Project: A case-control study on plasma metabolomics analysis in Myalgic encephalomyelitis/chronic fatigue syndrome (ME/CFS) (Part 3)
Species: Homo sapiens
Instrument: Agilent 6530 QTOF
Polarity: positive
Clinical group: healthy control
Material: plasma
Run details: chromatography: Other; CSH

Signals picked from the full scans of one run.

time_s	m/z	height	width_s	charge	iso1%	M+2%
303	281.167	2.4e3	7	-	-	-
303	1548.122	7.9e3	5	1	88	-
303	768.585	3.4e3	6	-	-	-
303	777.543	3.1e3	4	2	91	-
303	1596.569	2.7e3	3	2	273	-
303	778.558	2.7e3	6	-	-	-
303	836.589	2.7e3	2	-	-	-
303	889.684	2.7e3	5	-	-	-
303	1691.024	2.7e3	6	-	-	-
304	839.512	8.3e3	8	-	-	-
304	796.537	6.5e3	4	1	75	-
304	1596.072	5.9e3	5	1	124	-
304	889.579	5.8e3	4	-	-	-
304	1648.129	3.5e3	2	1	75	-
304	906.605	3.1e3	4	-	-	-
304	1571.130	2.8e3	8	-	-	-
304	913.669	2.6e3	7	-	-	-
304	1497.126	2.2e3	4	-	-	-
304	1670.095	2.2e3	2	-	-	-
304	769.564	7.0e3	5	2	85	-
304	1598.072	6.6e3	4	1	55	-
304	1188.306	4.9e3	5	2	98	-
304	720.585	4.9e3	3	-	-	-
304	1280.436	3.6e3	5	1	63	-
305	1527.112	5.3e3	5	2	146	-
305	875.665	4.4e3	4	-	-	-
305	1567.586	4.4e3	2	1	96	-
305	1218.286	3.6e3	5	1	66	-
305	283.261	3.4e3	19	-	-	-
305	731.602	3.4e3	9	-	-	-
305	1522.113	3.3e3	4	-	-	-
305	1584.111	3.2e3	4	-	-	-
305	524.880	3.0e3	12	-	-	-
305	1218.787	2.6e3	5	2	92	-
305	1555.092	2.5e3	4	-	-	-
305	1247.258	2.4e3	5	-	-	-
305	150.026	2.3e3	6	-	-	-
306	739.573	8.6e3	6	-	-	-
306	1477.154	8.3e3	5	1	42	-
306	1552.120	4.6e3	2	-	-	-
306	848.552	2.3e3	4	-	-	-
306	840.511	7.8e3	7	1	43	-
306	1540.608	5.7e3	2	1	86	-
306	494.563	5.2e3	4	-	-	-
306	370.366	4.6e3	5	-	-	-
306	748.577	3.6e3	5	-	-	-
306	730.573	2.9e3	5	-	-	-
306	544.927	2.8e3	11	-	-	-
306	924.018	2.8e3	6	-	-	-
306	151.093	2.7e3	2	-	-	-
306	1574.113	2.7e3	4	-	-	-
306	218.121	2.5e3	10	-	-	-
306	1526.135	2.3e3	3	-	-	-
307	1172.833	5.9e3	3	2	72	-
307	794.056	4.6e3	4	-	-	-
307	1578.139	4.5e3	8	1	91	-
307	1501.150	3.8e3	3	1	58	-
307	533.902	3.4e3	6	-	-	-
307	778.581	2.6e3	9	-	-	-
307	1633.110	2.5e3	7	-	-	-
307	1668.015	5.8e3	4	1	91	72
307	925.266	4.5e3	3	1	85	-
307	788.586	4.3e3	4	-	-	-
307	924.267	4.2e3	4	-	-	-
307	898.470	3.5e3	6	-	-	-
307	1554.134	3.4e3	10	-	-	-
307	1547.132	2.9e3	4	-	-	-
307	1072.835	2.8e3	7	1	75	-
307	1524.112	2.6e3	4	-	-	-
308	731.591	3.3e3	6	-	-	-
308	393.286	3.1e3	3	-	-	-
308	530.903	2.1e3	14	-	-	-
308	687.556	3.5e3	5	-	-	-
308	206.089	3.5e3	3	-	-	-
308	480.398	2.9e3	3	-	-	-
308	867.524	2.2e3	3	-	-	-
309	720.559	7.0e3	6	-	-	-
309	694.493	5.5e3	3	1	54	-
309	592.951	3.5e3	33	-	-	-
309	721.553	3.4e3	6	-	-	-
309	586.437	3.2e3	5	-	-	-
309	708.515	2.6e3	4	-	-	-
309	300.148	5.8e3	13	-	-	-
309	413.268	3.6e3	7	-	-	-
309	982.444	2.4e3	8	-	-	-
309	883.441	2.3e3	6	1	74	-
310	673.541	7.0e3	5	1	46	-
310	924.012	3.0e3	25	-	-	-
310	219.208	2.9e3	5	-	-	-
310	168.118	2.1e3	4	-	-	-
310	562.950	4.8e3	11	-	-	-
310	566.946	3.5e3	4	-	-	-
310	178.124	3.3e3	5	-	-	-
310	744.604	2.9e3	3	-	-	-
310	969.407	2.4e3	10	-	-	-
311	214.194	6.2e3	4	-	-	-
311	228.104	4.2e3	14	-	-	-
311	923.490	2.5e3	4	-	-	-
311	219.204	2.4e3	4	-	-	-
311	195.122	6.4e3	51	-	-	-
